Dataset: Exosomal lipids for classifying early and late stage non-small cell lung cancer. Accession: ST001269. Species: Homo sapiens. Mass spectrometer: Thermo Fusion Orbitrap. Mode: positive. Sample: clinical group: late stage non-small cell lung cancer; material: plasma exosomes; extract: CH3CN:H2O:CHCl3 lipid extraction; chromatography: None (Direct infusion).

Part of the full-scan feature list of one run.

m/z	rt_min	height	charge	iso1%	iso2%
1324.262	1.13	3.9e4	-	-	-
310.238	1.31	4.4e4	-	-	-
1000.788	1.31	4.3e4	-	-	-
531.690	1.40	5.8e4	-	-	-
808.585	1.49	2.6e5	-	-	-
569.454	1.49	5.8e4	-	-	-
744.511	1.49	4.3e4	-	-	-
315.309	1.49	3.9e4	-	-	-
923.746	1.49	3.5e4	-	-	-
271.274	1.58	7.6e4	-	-	-
167.070	1.58	5.4e4	-	-	-
474.291	1.67	6.7e4	-	-	-
211.133	1.67	5.8e4	-	-	-
220.182	1.67	4.4e4	-	-	-
423.275	1.67	3.8e4	-	-	-
788.537	1.67	3.7e4	-	-	-
219.174	1.76	2.1e6	1	15	-
244.263	1.76	1.3e6	1	14	-
207.174	1.76	1.1e5	-	-	-
583.470	1.76	9.4e4	-	-	-
253.180	1.76	9.1e4	-	-	-
548.504	1.76	8.9e4	-	-	-
272.258	1.76	8.9e4	-	-	-
879.820	1.76	7.8e4	-	-	-
217.084	1.76	6.1e4	-	-	-
1057.916	1.76	5.7e4	-	-	-
300.290	1.76	5.3e4	-	-	-
203.143	1.76	5.3e4	-	-	-
349.178	1.76	4.9e4	-	-	-
193.159	1.76	4.9e4	-	-	-
656.458	1.76	4.7e4	-	-	-
163.075	1.76	4.6e4	-	-	-
606.546	1.76	4.2e4	-	-	-
564.447	1.76	4.0e4	-	-	-
279.232	1.76	3.8e4	-	-	-
284.258	1.76	3.8e4	-	-	-
591.061	1.76	3.7e4	-	-	-
193.122	1.85	2.2e6	1	12	-
195.102	1.85	1.2e6	1	10	-
221.154	1.85	1.1e6	1	12	-
209.117	1.85	4.9e5	1	11	-
316.321	1.85	4.9e5	-	-	-
272.295	1.85	4.5e5	1	17	-
255.159	1.85	4.0e5	1	13	-
529.462	1.85	3.9e5	1	37	-
249.185	1.85	3.8e5	-	-	-
900.802	1.85	3.1e5	-	-	-
283.190	1.85	2.3e5	-	-	-
161.096	1.85	2.3e5	-	-	-
223.133	1.85	2.3e5	-	-	-
239.128	1.85	2.2e5	-	-	-
277.216	1.85	2.1e5	1	19	-
331.224	1.85	2.1e5	-	-	-
225.112	1.85	2.0e5	-	-	-
217.159	1.85	1.9e5	-	-	-
271.154	1.85	1.9e5	-	-	-
304.285	1.85	1.7e5	-	-	-
333.204	1.85	1.6e5	-	-	-
303.193	1.85	1.5e5	-	-	-
241.143	1.85	1.5e5	-	-	-
251.164	1.85	1.4e5	-	-	-
692.480	1.85	1.4e5	1	49	-
269.138	1.85	1.3e5	-	-	-
578.514	1.85	1.2e5	1	46	-
237.148	1.85	1.2e5	-	-	-
191.107	1.85	1.2e5	-	-	-
267.195	1.85	1.1e5	-	-	-
472.275	1.85	1.0e5	-	-	-
313.201	1.85	1.0e5	-	-	-
253.143	1.85	9.5e4	-	-	-
265.180	1.85	9.5e4	-	-	-
269.175	1.85	9.3e4	-	-	-
267.159	1.85	9.3e4	-	-	-
281.211	1.85	9.2e4	-	-	-
225.149	1.85	8.9e4	-	-	-
257.138	1.85	8.8e4	-	-	-
565.362	1.85	8.5e4	-	-	-
275.162	1.85	8.2e4	-	-	-
281.175	1.85	7.9e4	-	-	-
332.316	1.85	7.8e4	-	-	-
263.164	1.85	7.7e4	-	-	-
295.190	1.85	7.6e4	-	-	-
233.154	1.85	7.5e4	-	-	-
352.897	1.85	7.0e4	-	-	-
297.170	1.85	6.8e4	-	-	-
473.399	1.85	6.7e4	-	-	-
227.128	1.85	6.7e4	-	-	-
197.117	1.85	6.3e4	-	-	-
205.159	1.85	6.2e4	-	-	-
207.138	1.85	6.0e4	-	-	-
247.169	1.85	6.0e4	-	-	-
906.710	1.85	5.9e4	-	-	-
216.923	1.85	5.8e4	-	-	-
309.206	1.85	5.8e4	-	-	-
223.169	1.85	5.7e4	-	-	-
564.499	1.85	5.7e4	-	-	-
207.102	1.85	5.5e4	-	-	-
255.123	1.85	5.3e4	-	-	-
518.318	1.85	5.3e4	-	-	-
562.343	1.85	5.3e4	-	-	-
359.256	1.85	5.2e4	-	-	-
722.681	1.85	5.2e4	-	-	-
309.242	1.85	5.1e4	-	-	-
325.201	1.85	5.1e4	-	-	-
177.091	1.85	5.0e4	-	-	-
270.206	1.85	4.9e4	-	-	-
219.138	1.85	4.9e4	-	-	-
258.170	1.85	4.9e4	-	-	-
223.096	1.85	4.9e4	-	-	-
291.195	1.85	4.8e4	-	-	-
181.122	1.85	4.7e4	-	-	-
302.269	1.85	4.6e4	-	-	-
341.232	1.85	4.6e4	-	-	-
214.253	1.85	4.5e4	-	-	-
678.444	1.85	4.4e4	-	-	-
237.185	1.85	4.4e4	-	-	-
297.206	1.85	4.2e4	-	-	-
696.438	1.85	4.1e4	-	-	-
459.416	1.85	4.1e4	-	-	-
229.272	1.85	3.8e4	-	-	-
307.227	1.85	3.7e4	-	-	-
384.223	1.85	3.7e4	-	-	-
432.280	1.94	8.8e5	-	-	-
388.254	1.94	8.5e5	-	-	-
476.307	1.94	8.4e5	1	17	-
520.333	1.94	5.5e5	1	24	-
736.543	1.94	2.5e5	1	51	-
179.107	1.94	2.3e5	-	-	-
560.328	1.94	2.0e5	1	27	-
299.185	1.94	1.9e5	-	-	-
694.496	1.94	1.9e5	1	57	-
371.228	1.94	1.6e5	-	-	-
516.302	1.94	1.5e5	-	-	-
604.354	1.94	1.4e5	-	-	-
186.222	1.94	1.4e5	-	-	-
285.170	1.94	1.4e5	-	-	-
648.380	1.94	1.0e5	-	-	-
346.295	1.94	9.5e4	-	-	-
652.411	1.94	9.4e4	-	-	-
311.222	1.94	9.3e4	-	-	-
342.264	1.94	9.3e4	-	-	-
312.253	1.94	8.5e4	-	-	-
428.249	1.94	8.2e4	-	-	-
369.384	1.94	8.0e4	-	-	-
384.311	1.94	8.0e4	-	-	-
370.295	1.94	7.3e4	-	-	-
328.248	1.94	6.9e4	-	-	-
692.406	1.94	6.5e4	-	-	-
411.431	1.94	6.4e4	-	-	-
279.195	1.94	6.2e4	-	-	-
327.217	1.94	5.8e4	-	-	-
609.389	1.94	5.7e4	-	-	-
326.269	1.94	5.3e4	-	-	-
300.217	1.94	5.2e4	-	-	-
286.201	1.94	5.1e4	-	-	-
295.227	1.94	5.0e4	-	-	-
346.222	1.94	4.1e4	-	-	-
343.212	1.94	3.8e4	-	-	-
327.201	2.12	3.7e5	1	27	-
202.078	2.31	1.2e6	-	-	-
344.228	2.31	9.3e5	1	15	-
433.284	2.31	2.3e5	-	-	-
389.258	2.31	2.3e5	-	-	-
283.175	2.31	2.2e5	-	-	-
282.191	2.31	1.6e5	-	-	-
261.131	2.31	1.0e5	-	-	-
326.218	2.31	9.3e4	-	-	-
415.254	2.31	8.0e4	-	-	-
386.239	2.31	6.7e4	-	-	-
430.265	2.31	6.2e4	-	-	-
372.231	2.31	5.3e4	-	-	-
202.078	2.59	5.8e5	-	-	-
206.109	2.59	7.2e2	-	-	-
205.088	2.59	5.3e2	-	-	-
198.046	2.59	2.8e2	-	-	-
173.449	2.69	3.2e3	-	-	-
1214.354	2.69	2.1e3	-	-	-
1214.298	2.69	1.3e3	-	-	-
1214.274	2.69	8.9e2	-	-	-
1214.327	2.69	8.3e2	-	-	-
203.088	2.69	7.4e2	-	-	-
206.105	2.69	5.3e2	-	-	-
199.054	2.69	4.0e2	-	-	-
201.642	2.79	3.0e2	-	-	-
202.080	2.89	1.3e3	-	-	-
1214.171	2.89	8.2e2	-	-	-
1214.033	2.98	1.3e3	-	-	-
619.303	2.98	2.5e2	-	-	-
203.085	3.08	1.4e5	-	-	-
202.080	3.08	2.1e3	-	-	-
776.882	3.08	6.6e2	-	-	-
459.695	3.08	6.0e2	-	-	-
190.073	3.08	5.7e2	-	-	-
776.897	3.08	4.1e2	-	-	-
191.086	3.08	3.3e2	-	-	-
202.078	3.18	7.2e5	-	-	-
204.093	3.18	9.9e3	-	-	-
201.070	3.18	3.0e3	1	23	-
200.062	3.18	1.0e3	-	-	-
216.081	3.18	8.8e2	-	-	-
